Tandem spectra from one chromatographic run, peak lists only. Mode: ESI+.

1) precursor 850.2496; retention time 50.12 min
[280.9798 11.2];
[341.0140 4.7];
[355.0469 52.4];
[371.0800 15.8];
[429.1266 15.7];
[445.0611 18.6];
[503.1830 17.4];
[519.1965 5.9];
[577.0235 11.4];
[593.1260 6.0];
[790.5344 5.4];
[813.4843 5.4];
[815.0569 100.0];
[832.6492 10.2]

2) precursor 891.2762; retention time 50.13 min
[607.3567 22.6];
[705.7946 23.5];
[706.7928 35.0];
[758.6920 15.0];
[792.6674 20.2];
[802.6045 35.9];
[803.6975 27.6];
[805.6519 19.3];
[831.6505 23.9];
[832.9331 17.4];
[833.7637 15.9];
[855.6381 18.9];
[872.8212 100.0];
[873.7686 63.5]

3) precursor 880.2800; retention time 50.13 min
[280.9735 19.8];
[355.1389 77.4];
[356.0278 24.4];
[357.0868 37.6];
[372.1668 12.7];
[373.0327 14.3];
[431.1386 16.9];
[445.3001 12.7];
[636.5902 19.6];
[793.5963 20.7];
[817.0814 100.0];
[820.6921 27.3];
[861.5839 15.8];
[862.5486 19.4]

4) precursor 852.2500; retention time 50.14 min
[355.1145 26.4];
[356.1175 14.7];
[357.2465 17.2];
[371.1210 14.3];
[429.0623 8.8];
[431.2758 13.1];
[445.1569 9.3];
[447.2154 9.1];
[503.1886 7.5];
[579.2208 9.9];
[793.6044 9.0];
[815.9504 9.0];
[817.1506 100.0];
[834.0858 7.6]

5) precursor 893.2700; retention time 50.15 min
[545.1943 25.3];
[566.3174 28.5];
[605.5540 68.5];
[708.5903 56.3];
[725.7723 44.5];
[726.6823 51.4];
[752.3044 25.7];
[753.5363 32.6];
[791.7051 24.7];
[817.6410 25.5];
[833.2058 32.0];
[834.1879 31.8];
[874.7468 55.0];
[875.7188 100.0]

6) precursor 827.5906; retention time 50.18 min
[104.1071 6.8];
[124.9998 3.2];
[184.0732 100.0];
[185.0768 7.3];
[206.0555 1.9];
[305.9805 14.8];
[306.9817 13.4];
[307.9814 7.0];
[529.2539 1.5];
[650.4754 2.3]

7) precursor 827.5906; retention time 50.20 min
[184.0250 46.5];
[305.9474 55.2];
[307.0027 18.4];
[307.9817 13.6];
[529.4009 7.5];
[628.5764 15.7];
[642.7146 31.0];
[645.6600 22.9];
[767.7791 12.1];
[768.5725 13.2];
[769.5814 100.0];
[809.0131 8.6];
[809.7048 88.8];
[810.6262 24.4]

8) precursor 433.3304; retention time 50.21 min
[98.9843 100.0];
[100.9885 1.4];
[109.1016 1.3];
[147.1198 1.0];
[149.0233 51.1];
[208.9526 8.8];
[210.9501 12.5];
[239.0000 2.9];
[320.9206 1.4];
[322.9202 1.2];
[345.0106 1.3];
[368.7801 1.1];
[415.3364 1.7]

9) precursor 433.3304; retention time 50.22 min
[85.1089 30.0];
[127.0693 54.2];
[141.0673 62.6];
[148.9702 17.3];
[275.1330 84.9];
[289.0837 100.0];
[293.1336 32.3];
[307.1503 23.8];
[318.9204 6.9];
[320.9166 40.9];
[322.9595 35.3];
[397.2118 5.4];
[415.2907 21.9];
[416.3382 8.4]

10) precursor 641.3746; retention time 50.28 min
[194.9837 100.0];
[283.3106 11.9];
[285.0074 12.0];
[339.3695 11.4];
[355.2711 67.1];
[577.4205 13.0];
[578.4658 23.0];
[579.2623 11.8];
[582.5936 19.9];
[583.4186 13.5];
[595.6750 10.5];
[596.6254 13.5];
[623.4597 71.3];
[624.4822 27.7]

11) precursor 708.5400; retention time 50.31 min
[124.9999 2.9];
[184.0734 100.0];
[185.0770 26.8];
[186.0777 12.4]

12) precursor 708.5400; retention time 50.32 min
[184.0688 100.0];
[185.0543 32.0];
[186.0223 14.4];
[663.6165 1.8]

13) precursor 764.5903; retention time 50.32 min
[91.0543 1.3];
[95.0856 1.6];
[109.1008 1.2];
[119.0854 1.4];
[121.1015 1.6];
[125.0001 2.3];
[133.1009 1.3];
[184.0733 100.0];
[185.0768 12.2];
[337.2740 2.9];
[338.2774 3.0];
[339.2916 2.7];
[340.2944 2.4];
[624.5063 13.8]

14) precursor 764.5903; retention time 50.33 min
[184.0149 10.7];
[185.0617 2.1];
[580.5789 2.0];
[623.5944 8.1];
[624.5580 100.0];
[706.5558 3.0];
[707.5958 11.7];
[720.5712 2.7];
[747.5719 3.0]

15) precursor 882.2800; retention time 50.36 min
[92.0530 5.0];
[184.0731 100.0];
[211.0213 6.0];
[278.9602 5.5];
[280.1697 5.9];
[337.8970 5.7];
[456.7011 5.4];
[467.1835 6.8];
[644.0963 6.5];
[794.4717 10.0];
[795.4896 23.6]

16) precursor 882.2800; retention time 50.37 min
[184.0742 27.8];
[355.1104 55.5];
[356.0443 35.5];
[357.1035 87.3];
[431.1318 31.4];
[577.7831 45.8];
[579.1249 26.3];
[638.6271 91.5];
[728.5133 36.2];
[794.5858 59.9];
[795.5944 87.8];
[819.2554 77.9];
[837.6588 31.6];
[864.7051 100.0]

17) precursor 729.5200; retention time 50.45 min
[95.0858 1.7];
[146.9819 100.0];
[147.9852 5.9];
[184.0733 47.2];
[413.2066 2.1];
[414.2096 2.0];
[442.2415 1.5];
[523.4718 8.0];
[524.4756 43.5];
[545.4545 9.9];
[546.4575 51.2];
[669.4451 1.9];
[670.4494 18.7];
[729.5221 7.4]

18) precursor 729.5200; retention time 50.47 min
[184.0066 8.2];
[524.4916 1.4];
[545.4922 4.5];
[546.4841 12.4];
[669.5602 36.9];
[670.4639 100.0];
[671.5067 2.2];
[711.6188 1.4]

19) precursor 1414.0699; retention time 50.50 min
[706.5649 54.4];
[707.5979 100.0];
[708.5880 49.0];
[709.2336 2.5];
[720.6395 7.9];
[721.6283 13.2];
[722.5958 8.9];
[792.6599 1.3];
[889.6826 2.5];
[890.6407 6.0];
[891.6603 4.8];
[1355.0989 5.7]

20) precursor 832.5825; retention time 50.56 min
[184.0337 100.0];
[281.0179 5.9];
[355.0609 30.1];
[356.0405 3.7];
[429.1576 5.2];
[503.0781 4.6];
[565.1599 3.0];
[624.9965 2.6];
[647.5582 20.0];
[667.2262 2.3];
[745.5985 2.1];
[772.6366 4.3];
[773.6420 3.4];
[814.7451 9.6]

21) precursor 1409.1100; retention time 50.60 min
[685.6840 3.3];
[703.6007 55.7];
[704.5111 1.4];
[706.5665 79.9];
[707.5686 2.0];
[717.6807 3.9];
[720.6162 9.3];
[809.7294 1.4];
[830.7429 1.1];
[886.6718 2.4];
[889.6394 100.0];
[890.5182 1.5];
[1350.1860 1.5];
[1390.9279 1.3]

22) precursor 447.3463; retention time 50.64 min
[85.0732 17.8];
[99.0762 13.7];
[141.0563 72.3];
[148.9813 5.8];
[166.9669 1.0];
[289.0263 100.0];
[307.1372 32.9];
[431.1505 2.5]

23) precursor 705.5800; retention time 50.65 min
[184.0109 100.0];
[185.0819 20.3];
[186.1302 13.8];
[435.5080 1.3];
[499.4437 5.6];
[605.5138 1.9];
[687.5732 14.2];
[688.7276 4.4]

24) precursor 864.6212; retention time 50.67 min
[184.0824 11.8];
[355.0773 13.2];
[540.6923 20.6];
[563.1183 24.0];
[604.6021 8.6];
[653.4036 7.8];
[679.5826 100.0];
[681.5619 9.2];
[728.5459 54.6];
[801.2928 28.6];
[804.6083 11.8];
[806.5394 73.6];
[846.6855 38.6];
[847.7771 11.3]

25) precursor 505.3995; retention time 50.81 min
[183.9737 20.6];
[265.0476 14.9];
[281.0139 26.7];
[283.0386 31.6];
[401.1929 18.0];
[417.1402 15.7];
[429.3741 14.8];
[445.3997 28.1];
[459.3431 19.9];
[460.3452 74.7];
[487.4505 100.0];
[488.3998 15.9];
[489.1001 27.4];
[496.8778 14.2]

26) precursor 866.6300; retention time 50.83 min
[184.0479 13.7];
[568.4589 6.7];
[681.6829 100.0];
[683.4747 7.4];
[725.7269 6.9];
[728.5973 7.2];
[806.6370 10.6];
[807.5172 12.1];
[808.6907 23.7];
[821.5763 7.6];
[828.6187 7.2];
[834.7096 11.2];
[848.6469 43.0];
[849.8186 9.7]

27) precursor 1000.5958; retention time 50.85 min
[266.1510 14.9];
[672.4507 16.7];
[728.5819 28.1];
[744.3944 21.4];
[844.8060 15.2];
[868.5874 14.7];
[872.3148 21.6];
[919.9028 27.2];
[924.6292 15.9];
[935.8926 15.1];
[941.3937 31.7];
[950.7113 17.2];
[964.6577 37.5];
[982.8186 100.0]

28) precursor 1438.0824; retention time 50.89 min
[706.5900 90.5];
[707.5123 2.0];
[720.5978 14.0];
[732.5981 100.0];
[733.4417 2.0];
[746.5955 13.6];
[791.7427 1.0];
[817.6565 1.4];
[889.7277 5.6];
[915.6279 5.8];
[1379.1556 6.1]

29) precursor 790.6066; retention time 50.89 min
[91.0543 2.0];
[93.0697 3.0];
[95.0855 3.6];
[107.0852 1.9];
[119.0854 2.9];
[121.1007 1.6];
[124.9996 4.0];
[184.0732 100.0];
[185.0769 4.6];
[203.1788 1.8];
[264.2677 3.0];
[363.2895 6.8];
[605.5485 14.3];
[649.5190 10.8]

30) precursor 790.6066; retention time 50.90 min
[184.0016 5.7];
[605.5842 100.0];
[606.3457 4.3];
[610.6411 1.1];
[649.5676 66.8];
[650.4779 1.8];
[730.4386 1.9];
[731.6562 2.8];
[732.6664 24.7];
[772.5875 6.7]

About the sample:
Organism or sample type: Mus musculus
MS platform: LTQ Orbitrap Velos
Material: lung
Time: 1 days
Method: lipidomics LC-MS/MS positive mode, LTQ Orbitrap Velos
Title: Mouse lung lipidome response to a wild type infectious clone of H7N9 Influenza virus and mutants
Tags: omics, lipidomics, H7N9
